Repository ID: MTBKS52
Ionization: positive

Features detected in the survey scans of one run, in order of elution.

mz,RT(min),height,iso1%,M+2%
605.582,16.30,9.8e1,-,-
690.688,16.30,8.3e1,-,-
645.615,16.30,6.2e1,-,-
184.991,16.30,5.0e1,-,-
776.776,16.30,2.3e1,-,-
102.091,16.30,2.1e1,-,-
508.483,16.31,7.4e1,-,-
539.535,16.31,6.7e1,-,-
591.560,16.32,7.9e1,-,-
631.598,16.32,7.1e1,-,-
656.609,16.32,6.8e1,-,-
523.502,16.32,4.5e1,-,-
658.627,16.33,1.0e2,-,-
621.618,16.33,9.6e1,-,-
637.647,16.33,8.6e1,-,-
617.580,16.33,7.8e1,-,-
802.801,16.33,2.2e1,-,-
684.645,16.34,5.6e1,-,-
586.532,16.34,5.5e1,-,-
559.490,16.34,4.6e1,-,-
573.516,16.34,4.4e1,-,-
612.526,16.34,3.7e1,-,-
638.655,16.35,1.0e2,-,-
534.507,16.35,9.0e1,-,-
637.637,16.35,8.8e1,-,-
498.503,16.35,5.6e1,-,-
745.709,16.35,3.0e1,-,-
557.572,16.35,2.8e1,-,-
522.506,16.35,9.5e1,-,-
644.610,16.35,9.5e1,-,-
678.684,16.35,9.1e1,-,-
670.628,16.35,6.2e1,-,-
533.491,16.35,3.1e1,-,-
603.560,16.36,7.3e1,-,-
741.705,16.36,2.7e1,-,-
593.585,16.37,1.0e2,-,-
718.722,16.37,6.2e1,-,-
111.523,16.37,2.3e1,-,-
674.650,16.38,1.0e2,-,-
581.578,16.38,9.5e1,-,-
